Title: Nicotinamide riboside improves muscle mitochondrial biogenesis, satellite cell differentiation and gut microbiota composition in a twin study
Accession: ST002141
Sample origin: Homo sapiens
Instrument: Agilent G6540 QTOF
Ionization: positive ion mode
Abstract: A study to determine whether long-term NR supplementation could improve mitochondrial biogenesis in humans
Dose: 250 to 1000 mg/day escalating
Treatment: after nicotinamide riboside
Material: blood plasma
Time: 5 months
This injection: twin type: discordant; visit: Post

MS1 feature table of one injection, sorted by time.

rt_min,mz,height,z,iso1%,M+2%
8.44,323.932,7.2e2,-,-,-
8.44,123.084,6.6e2,-,-,-
8.44,289.294,4.2e2,-,-,-
8.45,203.064,6.4e2,-,-,-
8.45,600.472,5.0e2,-,-,-
8.45,137.070,4.0e2,-,-,-
8.45,256.947,3.9e2,-,-,-
8.45,322.288,3.7e2,-,-,-
8.45,300.291,3.5e2,-,-,-
8.46,658.509,5.0e2,-,-,-
8.47,413.267,6.3e2,-,-,-
8.47,425.364,5.7e2,-,-,-
8.48,395.358,4.6e2,-,-,-
8.49,212.146,5.7e2,-,-,-
8.49,193.974,5.4e2,-,-,-
8.49,114.091,3.9e2,-,-,-
8.49,605.385,3.5e2,-,-,-
8.49,422.328,3.4e2,-,-,-
8.50,112.039,5.4e2,-,-,-
8.50,566.569,4.7e2,-,-,-
8.50,679.510,4.1e2,-,-,-
8.50,377.324,3.9e2,-,-,-
8.50,469.393,3.5e2,-,-,-
8.51,237.232,4.9e2,-,-,-
8.51,378.322,3.6e2,-,-,-
8.51,124.040,3.4e2,-,-,-
8.52,166.121,4.9e2,-,-,-
8.52,401.872,4.9e2,-,-,-
8.52,74.096,3.7e2,-,-,-
8.53,152.946,6.7e2,-,-,-
8.53,584.471,5.8e2,-,-,-
8.53,111.091,3.5e2,-,-,-
8.54,226.162,4.6e2,-,-,-
8.54,375.875,4.4e2,-,-,-
8.54,662.496,4.1e2,-,-,-
8.54,283.176,4.0e2,-,-,-
8.54,794.645,3.9e2,-,-,-
8.54,755.620,3.6e2,-,-,-
8.55,279.159,6.5e2,-,-,-
8.55,157.133,6.5e2,-,-,-
8.55,229.199,4.0e2,-,-,-
8.56,239.967,7.0e2,-,-,-
8.56,239.152,5.2e2,-,-,-
8.56,137.071,3.5e2,-,-,-
8.57,448.833,7.4e2,-,-,-
8.57,417.845,5.4e2,-,-,-
8.57,237.168,4.3e2,-,-,-
8.59,483.410,6.6e2,-,-,-
8.59,538.537,6.4e2,-,-,-
8.59,308.293,5.9e2,-,-,-
8.60,165.112,6.3e2,-,-,-
8.60,142.097,6.1e2,-,-,-
8.60,336.320,5.0e2,-,-,-
8.60,284.332,4.9e2,-,-,-
8.61,208.135,6.1e2,-,-,-
8.61,556.438,5.7e2,-,-,-
8.61,708.509,5.5e2,-,-,-
8.61,374.364,5.1e2,-,-,-
8.61,212.142,5.0e2,-,-,-
8.61,428.337,4.9e2,-,-,-
8.61,413.265,4.0e2,-,-,-
8.61,128.080,3.3e2,-,-,-
8.62,103.050,7.0e2,-,-,-
8.63,360.848,5.3e2,-,-,-
8.63,126.989,4.0e2,-,-,-
8.64,156.113,4.6e2,-,-,-
8.64,237.171,3.8e2,-,-,-
8.64,340.354,3.4e2,-,-,-
8.65,302.305,3.9e2,-,-,-
8.66,312.941,4.9e2,-,-,-
8.66,178.123,4.7e2,-,-,-
8.66,605.387,3.6e2,-,-,-
8.67,227.175,6.0e2,-,-,-
8.67,123.055,4.0e2,-,-,-
8.67,210.158,4.0e2,-,-,-
8.67,369.380,3.7e2,-,-,-
8.67,409.370,3.4e2,-,-,-
8.68,339.903,4.1e2,-,-,-
8.69,145.075,4.9e2,-,-,-
8.69,161.184,4.5e2,-,-,-
8.69,527.431,4.4e2,-,-,-
8.69,316.322,4.1e2,-,-,-
8.69,416.209,3.4e2,-,-,-
8.70,62.929,7.7e2,-,-,-
8.70,300.202,5.6e2,-,-,-
8.70,152.946,3.8e2,-,-,-
8.70,428.381,3.4e2,-,-,-
8.71,322.285,5.9e2,-,-,-
8.71,237.233,5.5e2,-,-,-
8.71,374.360,4.0e2,-,-,-
8.71,709.513,3.4e2,-,-,-
8.72,226.159,6.8e2,-,-,-
8.73,284.332,4.4e2,-,-,-
8.73,402.835,4.2e2,-,-,-
8.74,401.875,6.2e2,-,-,-
8.74,707.489,4.1e2,-,-,-
8.75,408.368,7.2e2,-,-,-
8.75,244.190,6.7e2,-,-,-
8.75,172.956,4.8e2,-,-,-
8.76,413.265,5.3e2,-,-,-
